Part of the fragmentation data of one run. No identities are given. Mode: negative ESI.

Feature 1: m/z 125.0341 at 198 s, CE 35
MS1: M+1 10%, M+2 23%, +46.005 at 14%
> 50 %: m/z 125.0341
20–50 %: m/z 97.0280 62.9626

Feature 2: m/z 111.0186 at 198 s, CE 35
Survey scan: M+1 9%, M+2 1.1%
> 50 %: m/z 68.9944
5–20 %: m/z 69.0331 83.1634 70.8284 59.6491 51.5417

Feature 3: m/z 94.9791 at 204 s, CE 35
> 50 %: m/z 76.9685 94.9791

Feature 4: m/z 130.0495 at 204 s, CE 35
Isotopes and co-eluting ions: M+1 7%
> 50 %: m/z 88.0389
5–20 %: m/z 130.0493

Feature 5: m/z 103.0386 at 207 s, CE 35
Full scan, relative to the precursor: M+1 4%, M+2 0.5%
> 50 %: m/z 103.0385
20–50 %: m/z 57.0332
5–20 %: m/z 59.0124 60.0077
≤ 5 %: m/z 101.0229 59.0236 85.0279

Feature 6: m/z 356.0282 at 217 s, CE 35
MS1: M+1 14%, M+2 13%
> 50 %: m/z 166.0165
≤ 5 %: m/z 79.9557

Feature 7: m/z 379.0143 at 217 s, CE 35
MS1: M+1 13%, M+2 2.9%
> 50 %: m/z 89.0229
20–50 %: m/z 117.0179 59.0124 71.0124
5–20 %: m/z 135.0285

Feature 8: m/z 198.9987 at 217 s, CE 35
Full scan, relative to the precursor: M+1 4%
> 50 %: m/z 128.9954
20–50 %: m/z 68.9943
5–20 %: m/z 58.9924 146.9862

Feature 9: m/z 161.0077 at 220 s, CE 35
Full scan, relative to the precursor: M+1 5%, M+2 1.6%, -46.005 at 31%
> 50 %: m/z 89.0230 59.0125
20–50 %: m/z 71.0123 60.9917 74.0232
5–20 %: m/z 72.9915 117.0178 72.9682 75.0267 99.0437 99.0267 88.0389 94.9575

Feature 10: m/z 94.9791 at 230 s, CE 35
> 50 %: m/z 76.9685 94.9791

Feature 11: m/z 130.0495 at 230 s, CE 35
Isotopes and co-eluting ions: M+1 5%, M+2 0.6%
> 50 %: m/z 88.0389
5–20 %: m/z 130.0494 58.0284

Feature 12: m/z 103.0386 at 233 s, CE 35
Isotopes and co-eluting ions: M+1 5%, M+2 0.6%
> 50 %: m/z 59.0124
20–50 %: m/z 103.0386
5–20 %: m/z 57.0332

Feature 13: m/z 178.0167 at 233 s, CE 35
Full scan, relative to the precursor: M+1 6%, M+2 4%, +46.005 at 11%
> 50 %: m/z 178.0166
20–50 %: m/z 80.9637
5–20 %: m/z 106.9793 150.0218 70.0285 79.9557
≤ 5 %: m/z 75.0072 60.9916 133.9905 121.9901 149.0003 94.9795 120.0657 60.0083

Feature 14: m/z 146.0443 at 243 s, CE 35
> 50 %: m/z 102.0544 146.0442
20–50 %: m/z 74.0234 59.0124
5–20 %: m/z 58.0284 87.0074 85.0280 98.0232 84.0444 66.9918 102.0034 116.0345 71.0123 71.9912

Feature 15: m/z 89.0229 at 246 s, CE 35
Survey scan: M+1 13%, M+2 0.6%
> 50 %: m/z 89.0230
≤ 5 %: m/z 71.0124 87.0074

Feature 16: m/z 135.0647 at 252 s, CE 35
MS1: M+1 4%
> 50 %: m/z 87.0437 92.0240
20–50 %: m/z 109.9406
5–20 %: m/z 85.0280 135.0650 69.0331 71.0124 55.0175

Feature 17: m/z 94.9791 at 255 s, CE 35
> 50 %: m/z 76.9685 94.9791

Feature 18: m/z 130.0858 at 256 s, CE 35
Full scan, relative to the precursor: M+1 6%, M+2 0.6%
> 50 %: m/z 130.0859
≤ 5 %: m/z 88.0389 58.0285

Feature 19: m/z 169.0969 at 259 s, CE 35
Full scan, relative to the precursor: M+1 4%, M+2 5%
> 50 %: m/z 169.0968
5–20 %: m/z 130.0858 125.0955 71.0124
≤ 5 %: m/z 81.9514 66.0333 79.9555

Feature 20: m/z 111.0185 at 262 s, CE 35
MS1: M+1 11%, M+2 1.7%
> 50 %: m/z 68.9943
5–20 %: m/z 91.2437 78.2607

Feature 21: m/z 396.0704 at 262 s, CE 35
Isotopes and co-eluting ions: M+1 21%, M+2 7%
> 50 %: m/z 152.0008

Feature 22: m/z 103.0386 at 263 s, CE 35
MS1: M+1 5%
> 50 %: m/z 73.0280
20–50 %: m/z 59.0124 103.0385
5–20 %: m/z 57.0332

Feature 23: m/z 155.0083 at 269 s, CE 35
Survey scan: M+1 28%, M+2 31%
> 50 %: m/z 111.0186
5–20 %: m/z 112.0220

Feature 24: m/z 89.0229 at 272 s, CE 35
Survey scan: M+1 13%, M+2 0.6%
> 50 %: m/z 89.0230
≤ 5 %: m/z 71.0124 87.0074 54.0806

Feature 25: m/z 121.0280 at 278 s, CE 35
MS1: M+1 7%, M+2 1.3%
> 50 %: m/z 121.0281
5–20 %: m/z 93.0331 59.0123 94.9916
≤ 5 %: m/z 104.1235 114.0166 79.9557

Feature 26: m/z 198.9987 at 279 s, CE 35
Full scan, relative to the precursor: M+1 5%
> 50 %: m/z 128.9955
20–50 %: m/z 68.9943 58.9925
5–20 %: m/z 146.9862

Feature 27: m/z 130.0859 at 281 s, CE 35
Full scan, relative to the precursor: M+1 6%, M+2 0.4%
> 50 %: m/z 130.0858
≤ 5 %: m/z 130.0426 130.1219 130.0655

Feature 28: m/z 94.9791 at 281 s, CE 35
> 50 %: m/z 76.9685 94.9791

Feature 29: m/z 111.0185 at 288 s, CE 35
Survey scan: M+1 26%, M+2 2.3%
> 50 %: m/z 111.0186
5–20 %: m/z 83.0123 67.0287
≤ 5 %: m/z 97.1160 69.9377

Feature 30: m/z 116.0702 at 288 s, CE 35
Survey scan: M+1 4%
> 50 %: m/z 59.9839 74.0233
20–50 %: m/z 116.0702 60.9917
5–20 %: m/z 98.0233 86.0233 72.9685 73.0279 72.0440 59.0124 71.0124

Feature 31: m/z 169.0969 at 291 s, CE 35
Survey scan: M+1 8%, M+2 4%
> 50 %: m/z 169.0970
5–20 %: m/z 71.0123
≤ 5 %: m/z 130.0859 125.0962 140.0700 163.2018 50.9533

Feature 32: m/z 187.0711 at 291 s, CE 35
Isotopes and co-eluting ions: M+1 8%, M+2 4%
> 50 %: m/z 125.0705 145.0605 127.0498
20–50 %: m/z 58.0284 187.0712 115.0194
5–20 %: m/z 169.0609 128.0336 148.0427 101.0707 143.0812 143.0697
≤ 5 %: m/z 102.0547 125.0955

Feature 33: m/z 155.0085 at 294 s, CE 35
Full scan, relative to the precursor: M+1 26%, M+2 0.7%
> 50 %: m/z 111.0186
5–20 %: m/z 112.0219

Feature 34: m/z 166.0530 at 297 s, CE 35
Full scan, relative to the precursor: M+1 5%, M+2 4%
> 50 %: m/z 166.0530
20–50 %: m/z 79.9559
≤ 5 %: m/z 68.9943 80.9638

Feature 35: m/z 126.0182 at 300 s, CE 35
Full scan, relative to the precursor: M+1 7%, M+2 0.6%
> 50 %: m/z 58.9924 68.9943
20–50 %: m/z 67.0175
5–20 %: m/z 57.0331 85.0279 82.0282 84.0351

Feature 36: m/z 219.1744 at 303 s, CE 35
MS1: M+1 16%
> 50 %: m/z 219.1746
≤ 5 %: m/z 219.2090 219.2589 219.1299 219.0792 219.1020

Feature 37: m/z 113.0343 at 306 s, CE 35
> 50 %: m/z 68.9943
20–50 %: m/z 113.0342
5–20 %: m/z 99.0603 88.9055 56.0544

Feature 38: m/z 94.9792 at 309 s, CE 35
> 50 %: m/z 76.9686
20–50 %: m/z 94.9791

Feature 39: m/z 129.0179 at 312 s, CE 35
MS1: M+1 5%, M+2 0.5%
> 50 %: m/z 67.0174
20–50 %: m/z 57.0332 58.9925 68.9943 85.0281
5–20 %: m/z 129.0174
≤ 5 %: m/z 83.0123 71.0124

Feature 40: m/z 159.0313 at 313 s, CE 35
> 50 %: m/z 60.9916 115.0410 115.0751
20–50 %: m/z 133.0129 116.0442 103.0679

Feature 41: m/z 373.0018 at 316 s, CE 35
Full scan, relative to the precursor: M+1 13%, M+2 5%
> 50 %: m/z 199.0365
5–20 %: m/z 62.9627 198.9531 129.0178
≤ 5 %: m/z 216.9640

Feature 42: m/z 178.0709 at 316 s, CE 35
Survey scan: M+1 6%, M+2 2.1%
> 50 %: m/z 60.9917
5–20 %: m/z 116.0702

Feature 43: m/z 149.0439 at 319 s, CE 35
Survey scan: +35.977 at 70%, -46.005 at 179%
> 50 %: m/z 108.0189 106.9795
20–50 %: m/z 79.9558 80.9634

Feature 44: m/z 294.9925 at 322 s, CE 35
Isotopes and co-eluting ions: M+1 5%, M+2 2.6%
> 50 %: m/z 138.9861 111.0073 155.0144 232.9923 120.9755
20–50 %: m/z 188.9849 129.0179 83.0124 144.9948
5–20 %: m/z 189.0012
≤ 5 %: m/z 160.9900 124.0065

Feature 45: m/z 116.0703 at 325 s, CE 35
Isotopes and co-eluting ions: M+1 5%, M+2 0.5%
> 50 %: m/z 116.0703
≤ 5 %: m/z 60.9916 73.0280 72.9683 59.0123 59.9838 74.0232 98.0237

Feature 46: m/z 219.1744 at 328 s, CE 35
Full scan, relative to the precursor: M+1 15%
> 50 %: m/z 219.1745
≤ 5 %: m/z 144.0438

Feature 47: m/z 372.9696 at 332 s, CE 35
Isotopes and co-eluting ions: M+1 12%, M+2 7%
> 50 %: m/z 199.0365
20–50 %: m/z 198.9533 129.0178 62.9627
5–20 %: m/z 216.9640 85.0281 57.0332 111.0073
≤ 5 %: m/z 180.9432

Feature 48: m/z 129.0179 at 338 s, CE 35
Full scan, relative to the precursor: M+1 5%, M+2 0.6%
> 50 %: m/z 67.0174
20–50 %: m/z 57.0332 58.9924 68.9943
5–20 %: m/z 85.0279 129.0179 83.0121
≤ 5 %: m/z 71.0125

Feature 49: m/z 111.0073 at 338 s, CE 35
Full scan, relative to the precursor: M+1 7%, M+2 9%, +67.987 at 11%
> 50 %: m/z 68.9942
5–20 %: m/z 87.4107 95.8232 66.0298 57.5859 62.8382 108.1618 60.6172 65.4465 54.7777

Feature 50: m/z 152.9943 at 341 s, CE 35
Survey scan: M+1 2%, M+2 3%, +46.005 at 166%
> 50 %: m/z 111.0186 127.0500
20–50 %: m/z 109.0390
5–20 %: m/z 116.0702 51.0753

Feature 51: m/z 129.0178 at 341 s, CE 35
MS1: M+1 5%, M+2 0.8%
> 50 %: m/z 88.0389 102.0182 70.0284
20–50 %: m/z 72.0075
5–20 %: m/z 84.0077 87.0440 74.0232 81.8768 84.0353
≤ 5 %: m/z 69.0331

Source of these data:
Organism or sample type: Mus musculus
Instrument: Thermo Q Exactive Orbitrap
This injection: time: embryonic day 12; health: normal pregnancy (euglycemic); material: fetal brain; treatment: 13C-glucose infusion of dam for 3 hours; genotype: wild type dam
Project: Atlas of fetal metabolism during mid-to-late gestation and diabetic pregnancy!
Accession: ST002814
